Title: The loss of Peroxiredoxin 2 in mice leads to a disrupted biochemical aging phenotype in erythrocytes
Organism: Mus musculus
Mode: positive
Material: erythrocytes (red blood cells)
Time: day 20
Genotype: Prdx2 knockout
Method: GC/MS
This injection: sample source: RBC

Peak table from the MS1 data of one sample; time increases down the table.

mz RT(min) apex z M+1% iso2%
299.5 13.22 6.0e4 - - -
119.1 13.23 7.8e4 - - -
342.4 13.23 6.1e4 - - -
341.1 13.24 1.2e5 - - -
311.3 13.24 1.8e5 - - -
429.3 13.25 8.2e4 - - -
148.1 13.25 7.8e4 - - -
312.4 13.25 7.5e4 - - -
149.1 13.25 7.1e4 - - -
283.2 13.25 5.8e4 - - -
221.2 13.25 2.6e5 1 22 9
146.8 13.25 2.5e5 - - -
355.0 13.25 1.2e5 - - -
295.2 13.25 1.2e5 1 18 16
282.1 13.25 8.4e4 - - -
430.1 13.25 7.0e4 - - -
429.0 13.25 6.5e4 - - -
72.2 13.26 1.9e5 - - -
128.9 13.26 6.4e4 - - -
74.2 13.27 9.3e4 - - -
311.9 13.27 5.9e4 - - -
117.1 13.27 5.8e4 - - -
77.1 13.28 7.0e4 - - -
146.6 13.29 1.2e5 - - -
205.0 13.31 7.6e4 - - -
327.1 13.31 6.0e4 - - -
299.1 13.31 9.6e4 1 19 -
206.3 13.33 1.4e5 - - -
133.1 13.33 9.1e4 - - -
93.1 13.33 6.7e4 - - -
94.9 13.33 6.4e4 - - -
95.9 13.34 1.3e5 - - -
205.8 13.34 7.6e4 - - -
74.1 13.36 1.3e5 - - -
95.1 13.36 5.9e4 - - -
273.2 13.36 8.3e4 - - -
132.0 13.36 7.1e4 - - -
204.1 13.36 6.4e4 - - -
128.1 13.36 6.0e4 - - -
342.1 13.36 5.8e4 - - -
191.1 13.36 1.2e5 - - -
72.3 13.37 1.3e5 - - -
148.2 13.37 5.9e4 - - -
283.1 13.39 7.7e4 - - -
129.2 13.39 6.6e4 - - -
325.1 13.41 7.4e4 1 33 -
310.6 13.41 5.8e4 - - -
149.2 13.42 6.6e4 - - -
146.4 13.42 9.6e4 - - -
148.0 13.43 8.8e4 - - -
131.2 13.43 6.1e4 - - -
342.2 13.43 9.7e4 - - -
355.2 13.44 6.8e4 - - -
57.1 13.44 6.3e4 - - -
283.0 13.44 7.3e4 - - -
206.2 13.45 1.3e5 - - -
209.2 13.47 1.7e5 - - -
283.2 13.47 6.0e4 - - -
132.7 13.47 5.9e4 - - -
96.0 13.48 1.1e5 - - -
282.1 13.48 1.1e5 - - -
265.2 13.48 6.0e4 - - -
117.0 13.50 6.6e4 - - -
190.8 13.51 1.4e5 - - -
299.1 13.51 8.9e4 - - -
77.1 13.52 5.9e4 - - -
191.1 13.53 1.7e5 - - -
146.5 13.53 1.0e5 - - -
72.4 13.53 1.3e5 - - -
205.7 13.53 6.6e4 - - -
119.0 13.58 5.9e4 - - -
193.1 13.58 9.0e4 1 24 -
301.1 13.58 6.0e4 - - -
429.3 13.59 1.1e5 - - -
222.3 13.59 9.7e4 - - -
295.1 13.59 6.8e4 - - -
356.2 13.59 6.8e4 - - -
149.1 13.59 6.8e4 - - -
297.1 13.59 6.0e4 - - -
223.2 13.59 5.9e4 - - -
221.2 13.59 2.3e5 - - -
355.1 13.59 1.5e5 - - -
267.1 13.59 6.6e4 - - -
72.2 13.60 9.3e4 - - -
342.4 13.60 6.1e4 - - -
299.2 13.60 6.1e4 - - -
59.1 13.61 5.9e4 - - -
96.6 13.62 6.1e4 - - -
55.1 13.63 9.4e4 - - -
95.0 13.63 6.1e4 - - -
133.1 13.64 8.3e4 - - -
309.2 13.64 5.8e4 - - -
341.1 13.64 1.4e5 - - -
72.4 13.65 9.2e4 - - -
265.2 13.65 6.9e4 - - -
327.0 13.65 6.5e4 - - -
149.1 13.65 6.4e4 - - -
221.2 13.66 8.6e4 - - -
73.9 13.66 6.6e4 - - -
132.8 13.66 1.3e5 - - -
146.5 13.66 7.4e4 - - -
190.2 13.66 6.3e4 - - -
95.5 13.67 6.2e4 - - -
204.9 13.68 8.8e4 - - -
280.7 13.68 1.2e5 - - -
299.2 13.68 8.7e4 1 33 -
315.2 13.69 8.1e4 - - -
377.0 13.69 7.1e4 - - -
72.5 13.71 1.6e5 - - -
299.2 13.71 9.8e4 - - -
279.7 13.71 5.9e4 - - -
281.8 13.71 7.5e4 - - -
354.8 13.71 7.3e4 - - -
59.0 13.72 6.1e4 - - -
95.6 13.73 6.3e4 - - -
283.2 13.74 9.9e4 - - -
74.0 13.74 6.9e4 - - -
67.0 13.74 6.6e4 - - -
280.4 13.75 6.2e4 - - -
72.3 13.76 1.0e5 - - -
311.4 13.76 1.1e5 - - -
95.0 13.76 6.4e4 - - -
57.1 13.76 6.0e4 - - -
192.8 13.77 1.1e5 - - -
135.3 13.77 7.0e4 - - -
220.9 13.77 6.9e4 - - -
131.0 13.77 6.2e4 - - -
77.1 13.78 7.1e4 - - -
221.5 13.78 6.4e4 - - -
205.8 13.78 1.5e5 - - -
93.1 13.78 7.8e4 - - -
325.0 13.78 7.4e4 - - -
284.4 13.79 6.0e4 - - -
429.1 13.80 6.7e4 - - -
69.1 13.80 6.4e4 - - -
177.1 13.80 5.9e4 - - -
190.6 13.81 6.7e4 - - -
327.1 13.81 6.3e4 - - -
192.2 13.82 6.8e4 - - -
340.7 13.83 1.5e5 - - -
283.2 13.83 1.6e5 - - -
57.2 13.83 9.8e4 - - -
299.0 13.83 7.8e4 - - -
355.1 13.83 6.8e4 - - -
204.4 13.83 6.1e4 - - -
280.6 13.84 8.3e4 - - -
129.1 13.84 9.4e4 - - -
267.1 13.84 9.1e4 - - -
205.4 13.84 7.4e4 - - -
206.3 13.85 1.8e5 - - -
128.4 13.85 6.9e4 - - -
135.0 13.85 5.9e4 - - -
133.1 13.85 9.8e4 - - -
146.8 13.86 1.7e5 - - -
97.2 13.87 6.0e4 - - -
343.1 13.88 8.2e4 - - -
69.1 13.88 8.1e4 - - -
266.3 13.88 6.0e4 - - -
327.2 13.88 6.7e4 - - -
309.3 13.89 7.6e4 - - -
205.3 13.90 1.0e5 - - -
146.1 13.90 8.8e4 - - -
356.0 13.90 8.4e4 - - -
204.2 13.90 8.1e4 - - -
295.3 13.90 7.1e4 - - -
119.0 13.90 6.0e4 - - -
326.0 13.90 6.0e4 - - -
221.2 13.90 2.4e5 1 18 17
355.1 13.90 1.1e5 1 33 -
327.1 13.90 8.4e4 - - -
429.2 13.90 8.4e4 - - -
279.8 13.90 7.2e4 - - -
299.2 13.91 8.1e4 - - -
146.7 13.91 1.6e5 - - -
341.9 13.91 7.8e4 - - -
280.5 13.92 1.3e5 - - -
299.0 13.92 7.1e4 - - -
77.1 13.93 6.5e4 - - -
430.2 13.93 5.8e4 - - -
132.3 13.93 6.7e4 - - -
264.9 13.93 6.5e4 - - -
340.8 13.94 1.4e5 - - -
266.3 13.94 6.3e4 - - -
326.1 13.95 6.6e4 - - -
177.1 13.95 8.0e4 - - -
148.1 13.95 7.4e4 - - -
149.1 13.96 5.9e4 - - -
55.1 13.96 9.3e4 - - -
248.9 13.96 6.8e4 - - -
354.9 13.96 1.0e5 - - -
93.1 13.96 7.2e4 - - -
355.2 13.97 9.1e4 - - -
74.1 13.97 1.3e5 - - -
251.0 13.97 6.3e4 - - -
72.2 13.98 1.3e5 - - -
205.8 13.98 1.1e5 - - -
265.0 14.00 8.1e4 - - -
355.2 14.00 8.8e4 - - -
340.6 14.00 8.5e4 - - -
415.1 14.00 7.1e4 - - -
